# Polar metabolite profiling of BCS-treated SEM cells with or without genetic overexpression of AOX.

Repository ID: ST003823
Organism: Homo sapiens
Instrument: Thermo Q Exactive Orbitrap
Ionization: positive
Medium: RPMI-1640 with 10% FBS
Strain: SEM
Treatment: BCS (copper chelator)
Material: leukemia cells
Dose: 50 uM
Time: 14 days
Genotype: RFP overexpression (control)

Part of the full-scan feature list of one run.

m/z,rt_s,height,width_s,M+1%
135.080,365,4.5e4,25,-
280.135,366,2.4e5,167,-
221.091,366,2.0e5,49,-
139.114,366,1.9e5,18,-
516.036,366,1.7e5,21,27
157.170,366,1.6e5,25,-
138.122,366,1.5e5,18,-
185.164,366,9.9e4,22,-
139.075,366,9.2e4,37,-
253.179,366,6.2e4,58,-
153.066,366,5.4e4,27,-
195.137,366,5.1e4,113,-
112.075,366,5.0e4,40,-
415.027,366,4.8e4,12,-
433.037,366,4.7e4,13,-
203.062,366,4.7e4,33,-
248.169,366,4.1e4,66,-
71.085,366,4.1e4,27,-
155.054,368,1.6e5,13,-
194.084,368,1.3e5,44,-
342.058,368,7.3e4,33,-
300.200,368,6.9e4,68,-
116.107,368,5.7e4,65,-
199.096,368,4.9e4,65,-
789.610,368,4.7e4,10,-
210.112,368,4.5e4,9,-
245.193,368,4.5e4,56,-
87.044,368,4.4e4,74,-
89.071,368,3.7e4,34,-
309.226,369,2.1e5,195,-
139.112,369,8.7e4,44,-
233.112,369,5.5e4,16,-
189.993,369,5.5e4,10,-
123.117,369,5.5e4,59,-
121.086,369,5.1e4,36,-
213.148,369,4.6e4,19,-
102.091,369,4.3e4,16,-
215.102,369,4.2e4,34,-
291.252,369,3.7e4,18,-
101.115,371,4.7e4,37,-
85.028,371,4.2e4,13,-
138.076,372,3.2e5,34,-
84.044,372,2.7e5,40,-
90.055,372,2.4e5,31,-
83.060,372,2.2e5,124,-
300.063,372,8.2e4,59,-
338.087,372,6.8e4,22,-
248.149,372,6.4e4,15,-
207.123,372,6.1e4,21,-
154.086,372,5.9e4,84,-
358.366,372,5.6e4,88,-
103.955,372,5.5e4,67,-
164.091,372,5.2e4,10,-
648.457,372,4.6e4,37,-
281.139,372,4.2e4,10,-
72.044,374,1.9e5,40,-
221.112,374,8.0e4,33,-
172.133,375,1.7e5,78,-
216.086,375,1.1e5,24,-
759.212,375,5.4e4,128,-
104.059,375,4.6e4,12,-
109.101,375,4.1e4,53,-
184.037,375,4.1e4,15,-
118.065,377,1.1e5,24,-
400.241,377,7.3e4,30,-
239.086,377,6.8e4,18,-
200.037,377,4.7e4,13,-
438.376,377,4.1e4,16,-
157.071,378,2.0e5,22,-
156.080,378,1.1e5,10,-
132.080,378,8.7e4,16,-
150.051,378,5.9e4,16,-
170.060,378,5.6e4,15,-
151.057,378,5.1e4,10,-
237.195,378,5.1e4,36,-
130.065,378,4.8e4,10,-
232.100,378,4.2e4,7,-
143.081,380,2.7e5,27,-
159.091,380,1.4e5,19,-
107.065,380,1.2e5,22,-
144.080,380,1.0e5,19,-
160.017,380,9.2e4,18,-
360.116,380,5.7e4,28,-
124.063,380,5.3e4,72,-
122.069,380,4.4e4,19,-
104.053,381,5.2e5,21,-
103.058,381,4.3e5,28,-
137.045,381,3.8e5,21,-
140.044,381,3.5e5,19,-
146.060,381,1.9e5,16,-
155.075,381,1.8e5,21,-
158.076,381,1.4e5,19,-
137.071,381,8.4e4,57,-
102.058,381,7.4e4,18,-
157.078,381,7.3e4,19,-
157.064,381,5.6e4,18,-
108.060,381,5.5e4,16,-
120.070,381,4.4e4,10,-
326.252,381,4.2e4,60,-
804.936,383,1.3e5,42,43
